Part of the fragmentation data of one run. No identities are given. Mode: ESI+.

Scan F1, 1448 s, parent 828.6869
# m/z,Intensität
184.0423,100
799.4428,30
798.4395,26
768.7131,11
810.8681,6
769.7532,6

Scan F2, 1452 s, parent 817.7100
# m/z,Intensität
184.1016,100
185.0735,30
799.7833,28
186.0805,11

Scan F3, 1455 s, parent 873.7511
# m/z,Intensität
873.7415,100
855.6652,52
856.7443,18
837.6142,15
690.4755,15
815.8569,14
838.7089,11
635.4976,8
814.6729,8
844.7039,7

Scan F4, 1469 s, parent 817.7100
# m/z,Intensität
184.0485,100
799.7655,12

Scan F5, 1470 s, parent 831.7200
# m/z,Intensität
184.0397,100
813.7663,31
185.0387,24
186.0335,8

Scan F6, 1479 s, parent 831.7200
# m/z,Intensität
184.0600,100
813.7955,24
185.0549,22
831.7085,22
185.9966,6

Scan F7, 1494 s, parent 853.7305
# m/z,Intensität
597.5441,100
835.8399,28
794.7652,18
523.5620,8
793.7714,7
741.7205,6
755.7645,6
579.5444,6
613.5696,5
769.7748,5

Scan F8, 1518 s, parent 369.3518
# m/z,Intensität
243.1920,100
233.2449,70
161.1554,69
257.2622,66
287.2835,65
203.1625,60
259.2413,58
135.1088,55
189.1672,51
147.1185,48

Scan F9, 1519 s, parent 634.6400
# m/z,Intensität
265.2723,100
264.2690,76
266.2749,28
283.2831,23
282.2797,17
253.2726,12
252.2693,9
616.6357,9
284.2856,8
634.6440,6

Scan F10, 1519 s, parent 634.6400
# m/z,Intensität
616.7025,100
615.7779,49
265.2943,46
264.3147,40
266.2785,16
604.6903,14
634.6402,13
603.7102,7
283.2933,5
282.2804,5

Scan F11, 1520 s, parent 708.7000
# m/z,Intensität
650.7043,100
690.7165,100
663.6288,70
632.8312,37
691.5853,34
648.5937,20
411.3898,11
651.5151,10
673.6357,9
672.7611,8

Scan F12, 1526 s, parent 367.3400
# m/z,Intensität
367.3361,100
159.1555,32
145.1044,31
147.1361,26
241.1770,26
255.1753,21
219.2195,20
133.1088,18
173.1665,15
227.2495,11

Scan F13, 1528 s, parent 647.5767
# m/z,Intensität
629.6792,100
278.3257,84
628.7451,79
279.2793,46
617.6741,16
359.3104,13
616.6738,11
439.3613,10
385.3281,7
371.3076,7

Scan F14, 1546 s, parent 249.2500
# m/z,Intensität
132.1507,100
118.1260,30
231.1643,14

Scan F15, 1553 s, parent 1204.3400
# m/z,Intensität
429.0683,100
355.0490,89
431.0652,69
503.0533,53
430.0519,51
280.9961,47
356.0325,37
505.0710,35
357.1268,32
1186.1720,31

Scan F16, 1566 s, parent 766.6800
# m/z,Intensität
468.4628,100
469.4482,86
467.4796,55
577.5593,46
493.4621,44
492.4557,43
749.7020,31
576.5599,30
549.5533,20
521.5055,20

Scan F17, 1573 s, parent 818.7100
# m/z,Intensität
801.7341,100
601.5342,24
521.4608,23
520.4962,23
600.5881,16
800.9191,11
519.4890,11
783.7125,7

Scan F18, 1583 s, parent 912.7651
# m/z,Intensität
601.5848,100
895.7939,82
877.8209,6
613.5436,5
603.5720,4
599.5818,4

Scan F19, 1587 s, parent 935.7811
# m/z,Intensität
935.7888,100
917.9625,18
918.8367,8
311.2824,7
875.8438,6
283.2845,5
655.6508,5
877.6777,4
607.2086,4
917.1616,3

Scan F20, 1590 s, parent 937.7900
# m/z,Intensität
311.2942,100
291.2323,69
312.2967,63
283.2642,53
284.2667,42
701.7870,28
661.4162,27
433.4120,26
97.1065,26
104.0143,24

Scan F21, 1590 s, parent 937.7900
# m/z,Intensität
919.8975,100
877.8373,90
920.8651,43
919.0042,31
657.6168,27
653.7350,21
597.5277,20
311.3505,19
629.6329,19
663.7295,18

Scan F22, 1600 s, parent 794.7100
# m/z,Intensität
496.5278,100
495.5532,55
548.5442,46
497.5137,41
576.5815,38
520.5464,38
494.5729,30
549.5275,26
577.5706,24
521.5255,20

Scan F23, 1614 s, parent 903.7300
# m/z,Intensität
903.7343,100
622.4906,35
600.5089,26
623.4941,16
621.4865,15
601.5128,11
599.5046,11
624.5047,4
620.4747,4
602.5230,3

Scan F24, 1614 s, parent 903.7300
# m/z,Intensität
622.6694,100
621.8642,61
620.8646,16
624.5900,13
623.6080,10
600.7011,6
619.6760,6

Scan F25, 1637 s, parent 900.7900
# m/z,Intensität
883.8445,100
882.9917,97
602.6294,57
601.6627,42
600.6931,40
603.5848,27
599.7057,16
865.8900,6
864.8801,5

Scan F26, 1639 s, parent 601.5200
# m/z,Intensität
319.3208,100
263.2826,55
265.2939,45
320.2990,41
527.5311,33
339.3309,28
545.5388,27
544.5536,23
245.2829,23
337.3017,20

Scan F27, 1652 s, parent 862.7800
# m/z,Intensität
845.9028,100
603.6429,57
565.5898,55
564.5819,51
563.5962,50
602.6496,47
562.6163,35
589.6202,29
588.6168,26
577.6136,15

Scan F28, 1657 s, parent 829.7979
# m/z,Intensität
571.5572,100
570.8127,85
524.5623,35
523.6690,30
572.4236,10
813.8732,8
812.8679,4

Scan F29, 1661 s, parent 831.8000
# m/z,Intensität
572.5544,100
571.5521,83
525.4792,41
524.4761,38
570.5485,22
523.4734,13
225.2217,6
109.1013,4
272.2970,4

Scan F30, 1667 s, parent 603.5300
# m/z,Intensität
603.5311,100
265.2852,11
319.2860,9
320.2956,8
546.5586,6
263.2734,5
528.4981,5
266.3102,4
339.3402,4
321.2826,3

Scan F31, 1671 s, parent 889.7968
# m/z,Intensität
872.8629,100
602.6206,94
592.6372,77
590.6201,71
601.6108,52
591.6317,38
589.6066,38
855.0084,11
604.6150,4

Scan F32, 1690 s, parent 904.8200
# m/z,Intensität
604.6030,100
605.5165,83
603.7064,42
887.8652,30
886.8524,11
630.6026,4

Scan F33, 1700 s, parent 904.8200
# m/z,Intensität
603.6154,100
887.9221,98
605.6352,94
602.6143,83
604.6459,81
606.6351,61
607.6358,57
601.6333,24
886.9219,21
869.9855,13

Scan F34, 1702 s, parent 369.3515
# m/z,Intensität
369.3478,100
243.2028,71
161.1044,50
233.2113,46
287.2691,44
257.1939,41
259.2334,39
203.1722,39
135.0956,38
189.1284,34

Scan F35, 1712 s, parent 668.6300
# m/z,Intensität
370.3842,100
371.3549,72
369.3524,38
283.2823,15
651.6658,15
650.7792,12

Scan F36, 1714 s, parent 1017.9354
# m/z,Intensität
369.3679,100
649.6882,60
647.7023,27
493.5145,10
565.5772,7
729.7457,4

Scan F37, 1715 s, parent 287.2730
# m/z,Intensität
175.1372,100
231.2175,57
203.1535,51
161.1251,44
189.1404,43
135.0826,43
217.1742,41
191.1971,33
147.0858,29
121.0536,23

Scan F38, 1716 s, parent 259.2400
# m/z,Intensität
203.2024,100
147.1265,70
133.1302,44
189.1988,40
175.1732,38
161.1959,31
163.1772,28
149.1232,24
177.1801,22
95.1145,17

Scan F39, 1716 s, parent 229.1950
# m/z,Intensität
147.0975,100
173.1645,80
133.0862,74
201.1874,66
159.1573,53
135.0967,52
187.1909,52
119.1234,33
95.1267,22
145.1639,21

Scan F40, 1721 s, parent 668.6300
# m/z,Intensität
311.2947,100
283.2636,84
650.6533,9
460.8234,6
183.8788,4
258.3245,4
114.8725,4
369.1801,4
439.9386,4
382.4586,4

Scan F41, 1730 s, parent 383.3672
# m/z,Intensität
383.3641,100
161.1328,16
147.1172,15
135.1172,12
175.1486,8
149.1328,8
109.1013,7
243.2111,6
257.2269,6
215.1800,6

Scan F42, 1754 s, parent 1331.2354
# m/z,Intensität
673.7703,100
680.8936,82
1191.4490,63
416.4685,60
1280.5518,46
1279.9432,45
1296.9126,43
610.2983,43
1269.8032,39
868.7643,34

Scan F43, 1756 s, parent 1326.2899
# m/z,Intensität
674.7663,100
598.5436,97
1308.9224,70
1268.1300,62
1267.0175,54
459.0509,51
1279.0648,47
675.8858,40
564.3451,38
1284.7959,36

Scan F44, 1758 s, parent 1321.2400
# m/z,Intensität
1303.3248,100
1289.3300,62
1284.8849,40
1278.5549,38
1302.4778,37
332.0974,37
1262.6813,37
1222.9519,31
892.5325,31
1273.0894,29

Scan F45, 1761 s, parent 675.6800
# m/z,Intensität
306.2427,100
305.2542,88
307.2377,31
370.3154,4

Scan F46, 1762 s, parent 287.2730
# m/z,Intensität
175.1445,100
231.1568,56
203.1283,55
189.1449,52
161.1453,51
135.0706,49
217.1924,44
191.1507,41
177.1500,33
205.1785,32

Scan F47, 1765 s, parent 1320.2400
# m/z,Intensität
1302.1599,100
1260.0439,85
1303.4089,69
1262.7358,58
1232.5603,53
889.8525,51
890.8494,49
1267.0836,35
1230.4667,34
1229.8079,30

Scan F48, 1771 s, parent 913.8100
# m/z,Intensität
628.6223,100
627.6845,45
630.6035,45
629.6075,27
656.6660,10
600.6285,9
606.6434,8
655.6406,5
599.5995,4

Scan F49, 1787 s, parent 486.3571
# m/z,Intensität
329.1714,100
283.2628,69
270.9615,63
268.3101,60
343.1263,58
483.9194,57
311.2927,55
106.0495,53
250.1750,51
390.9731,48

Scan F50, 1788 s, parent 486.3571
# m/z,Intensität
399.2421,100
469.2728,56
468.3505,55
401.1635,19
426.3055,14
428.1775,12
398.2497,10
451.3189,9
440.3886,7
283.3404,7

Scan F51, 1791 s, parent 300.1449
# m/z,Intensität
283.1445,100
282.1845,85
200.0732,35
199.0443,34
254.2454,22
240.2304,14
225.1927,10
241.1576,9
258.1661,9
214.7495,8

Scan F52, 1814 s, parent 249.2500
# m/z,Intensität
132.1144,100
118.0980,29
231.1577,12

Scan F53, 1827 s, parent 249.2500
# m/z,Intensität
132.1233,100
118.1007,29
231.1526,10

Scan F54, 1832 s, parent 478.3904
# m/z,Intensität
478.3964,100
461.2622,53
460.3664,37
421.1664,19
418.3344,17
419.2264,16
443.2835,13
393.1652,11
391.3970,8
433.4327,8

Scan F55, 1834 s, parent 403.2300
# m/z,Intensität
283.3236,100
329.1173,34
284.2979,29
385.2642,17
343.0759,5
384.2893,4

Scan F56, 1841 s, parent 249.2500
# m/z,Intensität
132.1093,100
118.1400,27
231.1479,10

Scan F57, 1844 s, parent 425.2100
# m/z,Intensität
365.1771,100
407.2774,49
408.2976,21
367.1718,15
295.1196,12
337.2197,12
406.3404,9
366.1870,9
343.2176,9
251.2653,8

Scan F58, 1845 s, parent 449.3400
# m/z,Intensität
431.3250,100
389.1796,48
335.1071,37
391.1791,30
291.1363,25
413.4300,20
432.2283,19
405.2802,16
141.0690,14
142.1576,12

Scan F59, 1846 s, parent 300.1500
# m/z,Intensität
283.2008,100
282.1710,92
199.1598,35
200.1481,30
240.1809,27
254.1877,9
258.9884,8
239.0396,8
243.1536,8
241.1048,8

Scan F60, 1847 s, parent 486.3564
# m/z,Intensität
283.2639,100
311.2914,62
255.2333,52
385.3860,45
295.2417,44
303.9541,42
188.8939,34
197.1869,34

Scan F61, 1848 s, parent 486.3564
# m/z,Intensität
399.2995,100
469.3022,59
468.3622,50
451.3160,15
401.2217,15
428.2266,14
426.4137,12
397.8676,7
423.2116,7
430.2593,6

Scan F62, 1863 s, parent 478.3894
# m/z,Intensität
478.3851,100
461.4454,52
460.5420,50
419.2215,20
418.1803,16
393.2760,13
443.2254,11
421.1530,11
420.2853,10
417.3023,8

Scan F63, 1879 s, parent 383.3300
# m/z,Intensität
365.2776,100
327.0969,25
323.1752,24
157.1469,14
253.2205,14
295.1636,11
163.1454,11
325.1733,10
239.1809,10
309.1412,8

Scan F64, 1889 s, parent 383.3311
# m/z,Intensität
383.3322,100
365.2747,11
327.1125,3
323.1877,3
253.1373,2
295.0755,2
247.2880,1
325.2239,1
157.1153,1
123.0901,1

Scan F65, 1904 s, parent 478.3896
# m/z,Intensität
460.4352,100
461.3159,87
419.2468,37
418.2283,32
421.1935,25
459.5077,25
443.2502,23
469.4583,17
442.3016,14
420.1943,14

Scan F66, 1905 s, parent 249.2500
# m/z,Intensität
132.1195,100
118.1395,29
231.2208,11

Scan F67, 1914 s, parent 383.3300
# m/z,Intensität
383.3255,100
365.2820,10
327.0864,3
323.0991,2
253.1107,2
295.2096,1
163.1620,1
325.2029,1
301.1102,1
157.1358,1

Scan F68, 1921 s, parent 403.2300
# m/z,Intensität
283.2760,100
329.1198,40
284.2387,30
385.2314,16
343.1540,6
361.1767,5
386.1963,4
384.2335,4

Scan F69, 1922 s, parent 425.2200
# m/z,Intensität
365.2194,100
407.3246,52
408.4227,16
367.2836,15
295.1777,15
406.4731,12
337.3289,9
389.1832,9
379.3057,8
237.1650,7

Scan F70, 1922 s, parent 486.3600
# m/z,Intensität
100.0462,100
404.0176,98
399.3080,96
102.8933,95
136.0853,92
306.7847,92
133.0866,92
244.1174,90
217.9751,83

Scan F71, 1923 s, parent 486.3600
# m/z,Intensität
399.3301,100
469.2809,49
468.3302,43
401.1739,22
426.3670,16
428.2266,11
451.3160,9
441.9840,8
450.5492,7
398.3098,5

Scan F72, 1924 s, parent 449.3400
# m/z,Intensität
431.4091,100
335.1687,41
389.1906,40
391.1833,27
430.7876,23
432.2904,23
291.1476,16
361.2722,15
239.2637,13
405.2722,13

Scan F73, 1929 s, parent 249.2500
# m/z,Intensität
132.1234,100
118.1126,31
231.1171,10

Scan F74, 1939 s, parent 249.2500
# m/z,Intensität
132.1229,100
118.1090,29
231.1196,11

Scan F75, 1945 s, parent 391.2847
# m/z,Intensität
391.2875,100
149.0273,89
280.1450,73
150.0232,44
279.1230,43
113.0787,29
374.2800,23
375.2192,23
167.0042,19
71.0947,16

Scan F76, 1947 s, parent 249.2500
# m/z,Intensität
132.1340,100
118.1483,27
231.1218,10

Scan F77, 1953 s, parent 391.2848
# m/z,Intensität
148.9969,100
280.1435,83
149.9991,40
279.1585,39
113.0713,33
374.2719,25
375.2463,20
167.1039,17
114.1139,12
262.1835,11

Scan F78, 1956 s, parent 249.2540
# m/z,Intensität
132.0789,100
118.1102,29
231.1453,10

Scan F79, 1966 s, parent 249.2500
# m/z,Intensität
132.1139,100
118.1581,26
231.1128,12

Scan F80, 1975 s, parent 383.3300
# m/z,Intensität
365.2716,100
327.0887,22
323.2210,19
253.1353,14
295.1351,13
247.2515,10
123.0565,9
325.1412,8
239.1623,8
157.1335,8

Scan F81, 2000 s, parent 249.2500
# m/z,Intensität
132.1689,100
118.1286,27
231.1586,12

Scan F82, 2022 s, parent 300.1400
# m/z,Intensität
282.2027,100
283.1637,95
200.1800,42
199.1286,40
240.2607,20
258.1584,15
244.1096,13
254.2182,12
255.2321,10
239.2979,9

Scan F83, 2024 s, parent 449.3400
# m/z,Intensität
449.3344,100
431.3145,23
389.1918,12
335.1406,12
291.1953,7
391.1348,7
432.2320,6
405.2666,4
413.2195,4
141.0869,3

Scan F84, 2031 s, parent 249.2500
# m/z,Intensität
132.0983,100
118.0867,28
231.1557,11

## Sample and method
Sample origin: Homo sapiens
Mass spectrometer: LTQ Velos ETD
Study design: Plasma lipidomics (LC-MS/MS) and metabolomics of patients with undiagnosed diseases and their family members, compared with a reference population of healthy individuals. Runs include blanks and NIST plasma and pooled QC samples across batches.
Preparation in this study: Plasma extracted with MPLEx (chloroform/methanol 2:1); lipids analysed by UPLC CSH column, ESI positive mode, Velos-ETD Orbitrap with HCD/CID fragmentation.
Material: blood plasma
Method: LC-MS/MS lipidomics, positive mode
Title: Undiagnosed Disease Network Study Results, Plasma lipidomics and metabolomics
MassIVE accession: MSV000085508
